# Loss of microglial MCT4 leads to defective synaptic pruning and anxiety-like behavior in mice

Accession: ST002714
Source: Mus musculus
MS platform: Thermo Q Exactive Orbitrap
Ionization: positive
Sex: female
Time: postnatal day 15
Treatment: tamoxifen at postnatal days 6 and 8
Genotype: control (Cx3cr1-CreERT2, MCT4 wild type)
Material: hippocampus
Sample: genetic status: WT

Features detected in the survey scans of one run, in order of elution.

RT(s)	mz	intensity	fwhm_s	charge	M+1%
190	83.280	2.3e3	4	-	-
190	170.097	4.4e5	22	-	-
190	146.981	4.1e5	3	-	-
190	81.045	1.6e5	2	-	-
190	84.064	1.2e5	11	-	-
190	140.082	8.1e4	2	-	-
190	85.040	5.6e4	2	-	-
190	99.055	4.4e4	3	-	-
190	76.039	3.3e4	5	-	-
190	179.093	1.6e4	2	-	-
190	74.060	1.3e4	6	-	-
190	98.071	8.9e3	3	-	-
190	117.066	8.9e3	2	-	-
190	97.076	7.7e3	2	-	-
190	172.153	6.4e3	10	-	-
190	100.039	5.7e3	3	-	-
190	138.058	5.6e3	8	-	-
190	102.068	5.5e3	13	-	-
190	666.604	3.9e3	15	-	-
190	132.048	3.7e3	11	-	-
190	90.055	3.4e3	3	-	-
190	703.576	2.9e3	9	-	-
190	152.057	2.6e3	16	-	-
190	116.071	2.4e3	26	-	-
190	78.503	2.4e3	12	-	-
190	685.437	2.4e3	9	-	-
190	127.050	2.4e3	5	-	-
190	87.510	2.3e3	25	-	-
190	149.083	2.2e3	4	-	-
190	100.051	2.0e3	4	-	-
190	601.486	1.9e3	7	-	-
191	74.071	3.2e4	3	-	-
191	117.110	4.1e3	9	-	-
191	125.084	2.5e3	4	-	-
192	69.045	6.6e4	3	-	-
192	84.045	6.6e4	5	-	-
192	385.347	2.7e4	2	-	-
192	74.097	2.5e4	11	-	-
192	367.336	1.7e4	2	-	-
192	84.058	1.6e4	7	-	-
192	274.873	1.2e4	4	-	-
192	187.127	8.1e3	21	-	-
192	190.912	5.7e3	3	-	-
192	90.507	2.2e3	13	-	-
192	126.022	2.0e3	6	-	-
193	102.066	9.7e3	10	-	-
193	148.061	2.2e3	16	-	-
193	234.170	2.1e3	11	-	-
193	84.731	4.5e3	2	-	-
193	132.056	2.3e3	11	-	-
194	146.981	5.9e5	2	-	-
194	170.097	4.9e5	25	1	12
194	124.087	2.6e5	20	-	-
194	212.144	8.8e4	52	1	16
194	110.020	5.8e4	7	-	-
194	116.107	5.3e4	17	-	-
194	86.096	5.3e4	2	-	-
194	171.149	4.6e4	33	-	-
194	798.542	4.3e4	3	1	47
194	522.356	2.3e4	4	1	28
194	84.619	2.1e4	4	-	-
194	274.274	2.0e4	10	-	-
194	365.321	1.9e4	2	1	33
194	136.022	1.8e4	12	-	-
194	105.954	1.7e4	4	-	-
194	820.526	1.5e4	7	1	55
194	81.393	1.3e4	3	-	-
194	137.046	1.3e4	20	-	-
194	358.217	1.2e4	4	1	30
194	207.124	1.0e4	20	-	-
194	114.091	1.0e4	15	-	-
194	258.900	8.5e3	3	-	-
194	87.062	8.1e3	7	-	-
194	90.065	7.4e3	4	-	-
194	772.527	7.3e3	3	-	-
194	407.756	6.0e3	4	-	-
194	110.522	6.0e3	5	-	-
194	824.557	5.7e3	5	-	-
194	84.284	5.6e3	3	-	-
194	760.514	5.0e3	9	-	-
194	81.505	4.8e3	2	-	-
194	103.006	4.7e3	8	-	-
194	100.076	4.5e3	9	-	-
194	184.112	4.4e3	6	-	-
194	510.784	4.4e3	5	-	-
194	643.589	4.3e3	5	-	-
194	87.399	4.3e3	4	-	-
194	426.823	4.3e3	3	-	-
194	849.560	4.2e3	4	-	-
194	525.375	3.9e3	3	-	-
194	81.617	3.9e3	8	-	-
194	179.064	3.3e3	6	-	-
194	882.501	3.1e3	6	-	-
194	83.280	3.0e3	4	-	-
194	130.050	2.9e3	12	-	-
194	89.953	2.9e3	13	-	-
194	454.293	2.9e3	9	-	-
194	774.600	2.9e3	15	-	-
194	397.325	2.8e3	21	-	-
194	794.606	2.5e3	16	-	-
194	494.810	2.5e3	5	-	-
194	766.575	2.3e3	5	-	-
194	88.725	2.0e3	3	-	-
194	92.732	2.0e3	8	-	-
194	594.745	1.9e3	3	-	-
194	106.951	6.1e3	6	-	-
194	130.087	2.4e3	21	-	-
195	94.053	4.0e3	2	-	-
195	112.051	2.5e3	4	-	-
195	84.730	2.2e3	3	-	-
195	744.495	2.0e3	6	-	-
195	91.006	2.0e3	14	-	-
196	81.045	1.2e5	2	-	-
196	100.063	4.6e4	2	-	-
196	99.055	4.1e4	2	-	-
196	85.040	3.9e4	2	-	-
196	140.082	3.8e4	3	-	-
196	118.086	2.6e4	10	1	8
196	95.060	1.7e4	2	-	-
196	84.057	1.5e4	4	-	-
196	179.093	1.3e4	2	-	-
196	71.061	1.3e4	3	-	-
196	76.039	1.3e4	9	-	-
196	98.071	1.1e4	3	-	-
196	80.050	8.1e3	10	-	-
196	85.076	7.8e3	5	-	-
196	138.058	6.9e3	3	-	-
196	120.056	5.6e3	3	-	-
196	120.048	5.2e3	13	-	-
196	148.087	4.3e3	5	-	-
196	172.976	3.3e3	6	-	-
196	126.066	2.9e3	3	-	-
196	127.050	2.8e3	3	-	-
196	167.093	2.2e3	10	-	-
196	90.177	1.9e3	9	-	-
196	132.077	5.2e4	12	1	7
196	74.097	1.9e4	4	-	-
196	135.067	6.9e3	9	-	-
196	90.065	5.1e3	3	-	-
196	83.168	3.8e3	6	-	-
196	84.284	3.7e3	4	-	-
196	81.505	3.6e3	3	-	-
196	480.309	3.6e3	5	-	-
196	120.011	2.0e3	5	-	-
196	172.957	1.9e3	5	-	-
197	105.042	6.2e5	6	-	-
197	567.555	4.1e3	11	-	-
197	284.295	3.2e4	3	1	14
197	846.542	4.8e3	6	-	-
197	174.938	2.4e3	7	-	-
197	224.128	2.4e3	29	-	-
198	114.066	8.3e4	4	-	-
198	122.925	3.2e4	7	-	-
198	152.022	6.4e3	2	-	-
198	84.911	2.5e3	14	-	-
198	112.896	2.2e3	4	-	-
198	69.045	1.9e5	8	-	-
198	310.311	4.9e4	3	1	22
199	89.393	1.9e3	8	-	-
199	90.977	1.0e5	3	-	-
199	74.097	3.2e4	2	1	6
199	110.522	4.8e3	7	-	-
199	172.103	3.4e3	17	-	-
199	87.398	2.0e3	5	-	-
200	69.045	3.0e5	10	-	-
200	153.139	2.1e5	7	-	-
200	84.044	7.8e4	5	1	5
200	74.071	5.1e4	4	-	-
200	89.069	2.2e4	9	-	-
200	84.508	2.1e4	5	-	-
200	105.954	1.5e4	4	-	-
200	84.057	1.2e4	9	-	-
200	74.060	1.1e4	7	-	-
200	144.976	1.0e4	11	-	-
200	566.551	9.9e3	10	-	-
200	106.951	7.8e3	6	-	-
200	100.112	6.8e3	14	-	-
200	109.076	6.6e3	6	-	-
200	110.060	5.9e3	13	-	-
200	301.285	5.6e3	9	-	-
200	206.886	5.3e3	8	-	-
200	94.065	5.3e3	9	-	-
200	104.071	4.7e3	12	-	-
200	530.325	4.6e3	6	-	-
200	141.103	4.4e3	3	-	-
200	111.092	4.4e3	3	-	-
200	229.137	3.7e3	3	-	-
200	89.841	3.0e3	7	-	-
200	81.505	2.6e3	7	-	-
200	463.332	2.6e3	4	-	-
200	226.159	2.2e3	20	-	-
200	125.084	2.2e3	10	-	-
200	146.981	5.9e5	3	-	-
200	113.071	1.3e5	3	1	6
200	81.045	1.1e5	2	-	-
200	140.082	4.2e4	2	-	-
200	99.055	2.6e4	2	-	-
200	100.063	2.4e4	3	-	-
200	85.040	1.9e4	3	-	-
200	71.061	1.7e4	3	-	-
200	85.076	1.1e4	4	-	-
200	359.241	8.6e3	9	-	-
200	97.076	8.5e3	3	-	-
200	290.847	7.8e3	4	-	-
200	588.533	5.9e3	8	1	44
200	124.923	5.7e3	3	-	-
200	242.926	5.6e3	2	-	-
200	256.152	4.3e3	3	-	-
200	787.509	3.8e3	5	-	-
200	155.155	3.8e3	3	-	-
200	136.048	3.6e3	6	-	-
200	93.057	3.2e3	9	-	-
200	132.035	2.6e3	5	-	-
200	381.330	2.4e3	8	-	-
200	759.069	2.2e3	6	-	-
201	383.331	5.8e3	2	-	-
201	375.215	5.4e3	19	-	-
201	779.544	3.2e3	24	-	-
201	821.589	2.6e3	10	-	-
201	823.527	2.3e3	6	-	-
201	177.147	2.2e3	21	-	-
201	756.047	1.9e3	7	-	-
202	86.097	3.1e4	5	-	-
202	873.544	2.9e3	20	-	-
202	442.797	2.6e3	18	-	-
203	153.139	2.2e5	2	-	-
203	113.071	7.3e4	4	-	-
203	103.955	5.8e4	4	-	-
203	118.123	7.2e3	3	-	-
203	173.079	5.1e3	12	-	-
203	88.112	4.4e3	7	-	-
203	807.069	4.2e3	6	-	-
203	90.065	3.9e3	2	-	-
203	298.347	3.1e3	12	-	-
203	805.055	2.3e3	4	-	-
203	819.069	2.2e3	7	-	-
203	84.045	5.0e4	5	-	-
203	336.326	4.6e4	3	1	23
203	105.954	2.7e4	4	-	-
203	230.248	7.8e3	9	-	-
203	882.503	2.6e3	6	-	-
203	358.835	2.6e3	19	-	-
203	137.071	2.4e3	8	-	-
203	744.495	2.2e3	7	-	-
203	91.980	1.9e3	8	-	-
204	111.520	1.2e4	4	-	-
205	90.977	1.1e5	3	-	-
205	86.097	3.2e4	3	-	-
205	79.990	2.1e4	3	-	-
205	74.071	1.7e4	3	-	-
205	342.337	9.4e3	4	-	-
205	81.393	4.0e3	3	-	-
205	138.058	3.5e3	4	-	-
205	866.529	3.4e3	6	-	-
205	445.121	3.3e3	3	-	-
205	88.068	2.2e3	12	-	-
206	483.076	5.1e4	3	1	34
206	103.955	5.0e4	4	-	-
206	467.102	2.3e4	3	1	40
206	122.071	2.2e4	5	-	-
206	148.087	5.7e3	4	-	-
206	149.083	4.3e3	6	-	-
206	202.159	2.5e3	9	-	-
206	780.046	2.1e3	10	-	-
206	153.139	2.1e5	4	-	-
206	104.107	8.1e4	3	1	6
206	144.977	1.5e4	9	-	-
206	786.507	8.1e3	6	-	-
206	344.262	7.6e3	4	1	22
206	789.526	6.7e3	3	-	-
206	762.506	4.9e3	16	-	-
206	370.217	4.1e3	3	-	-
206	810.504	3.8e3	10	-	-
206	818.508	3.4e3	14	-	-
206	90.065	3.2e3	4	-	-
206	288.290	3.1e3	4	-	-
206	124.112	2.8e3	3	-	-
206	793.496	2.3e3	6	-	-
206	852.562	2.3e3	12	-	-
206	330.337	2.3e3	12	-	-
206	876.570	2.2e3	6	-	-
206	87.399	2.1e3	7	-	-
206	340.394	2.1e3	8	-	-
206	730.530	2.0e3	6	-	-
206	84.284	1.9e3	5	-	-
207	81.045	1.5e5	2	-	-
207	85.040	5.4e4	3	-	-
207	100.063	5.2e4	3	-	-
207	99.055	5.1e4	3	-	-
207	770.511	2.6e4	17	-	-
207	98.071	1.3e4	6	-	-
207	797.531	7.9e3	7	-	-
207	176.092	6.2e3	17	-	-
207	550.629	4.0e3	5	1	44
207	107.061	3.9e3	6	-	-
207	154.098	3.5e3	5	-	-
207	141.085	3.3e3	5	-	-
207	812.521	3.0e3	13	-	-
207	381.352	3.0e3	7	-	-
207	122.547	2.9e3	3	-	-
207	87.055	2.8e3	4	-	-
207	120.081	2.4e3	8	-	-
207	176.056	2.3e3	8	-	-
207	89.393	2.2e3	4	-	-
207	373.236	2.2e3	11	-	-
207	292.846	2.0e3	5	-	-
207	841.528	1.9e3	11	-	-
207	814.536	2.5e3	5	-	-
207	144.972	2.4e3	5	-	-
208	179.093	2.2e4	6	-	-
208	163.098	2.1e4	5	-	-
208	95.060	2.0e4	5	-	-
208	85.076	1.0e4	5	-	-
208	120.056	6.9e3	4	-	-
208	110.071	4.7e3	4	-	-
208	117.066	4.4e3	8	-	-
208	101.067	2.5e3	5	-	-
208	817.561	2.0e3	8	-	-
209	113.071	1.2e5	8	-	-
209	140.082	5.5e4	5	-	-
209	74.071	1.9e4	2	-	-
209	71.061	1.3e4	6	-	-
209	84.058	1.2e4	6	-	-
209	105.047	6.1e3	3	-	-
209	821.085	3.1e3	10	-	-
209	125.084	2.0e3	6	-	-
209	220.020	1.9e3	11	-	-
210	90.977	1.5e5	5	1	1
210	74.097	2.8e4	11	-	-
210	372.233	7.6e3	10	-	-
210	900.570	3.3e3	5	-	-
210	919.547	2.4e3	4	-	-
210	898.554	2.3e3	4	-	-
210	824.555	2.3e3	3	-	-
210	227.955	2.1e3	2	-	-
210	124.090	1.9e3	4	-	-
210	721.581	1.9e3	4	-	-
210	105.954	2.3e4	3	-	-
210	144.977	1.6e4	11	-	-
210	756.046	2.7e3	4	-	-
210	781.053	2.6e3	8	-	-
210	805.054	2.1e3	6	-	-
211	103.955	5.5e4	4	-	-
212	90.977	1.3e5	3	-	-
212	83.066	2.0e3	7	-	-
212	130.098	2.0e3	4	-	-
213	114.066	4.7e4	3	1	7
213	74.060	1.2e4	5	-	-
213	391.285	2.1e3	3	-	-
213	105.042	5.6e5	2	-	-
213	103.955	6.4e4	5	-	-
213	105.954	2.9e4	7	-	-
213	242.926	5.0e3	3	-	-
213	510.784	3.1e3	5	-	-
213	89.841	2.6e3	2	-	-
213	816.557	2.4e3	4	-	-
213	84.284	2.3e3	6	-	-
213	773.529	2.1e3	6	-	-
213	109.022	2.0e3	5	-	-
214	393.298	4.9e4	3	1	26
214	371.316	8.7e3	2	-	-
214	290.848	4.9e3	3	-	-
214	345.205	2.4e3	7	-	-
214	145.000	2.2e3	5	-	-
214	174.938	2.2e3	5	-	-
214	478.837	2.1e3	7	-	-
214	144.988	1.3e4	8	-	-
214	146.988	5.9e3	7	-	-
214	846.542	4.1e3	3	1	57
214	121.966	3.1e3	14	-	-
214	90.065	3.0e3	6	-	-
214	900.570	2.3e3	6	-	-
215	144.990	8.4e3	8	-	-
215	821.589	2.6e3	9	-	-
215	457.278	2.2e3	8	-	-
215	85.040	1.2e4	3	-	-
215	84.058	9.9e3	5	-	-
215	99.055	7.2e3	2	-	-
215	72.068	3.9e3	7	-	-
216	132.987	2.8e3	12	-	-
216	69.045	2.7e5	11	-	-
216	153.139	2.3e5	11	-	-
216	124.087	1.7e5	11	-	-
216	90.977	1.4e5	5	1	1
216	104.107	1.1e5	2	1	5
216	113.071	6.8e4	4	-	-
216	84.045	5.6e4	10	-	-
216	74.097	5.4e4	3	-	-
216	86.097	4.5e4	2	-	-
216	74.071	3.9e4	2	-	-
216	122.925	3.8e4	2	-	-
216	79.990	2.8e4	3	-	-
216	102.092	1.9e4	2	-	-
216	106.951	1.2e4	2	-	-
216	190.912	8.6e3	2	-	-
216	344.201	8.1e3	8	-	-
216	146.975	8.1e3	14	-	-
216	258.900	7.7e3	3	-	-
216	206.886	7.1e3	3	-	-
216	118.123	6.8e3	2	-	-
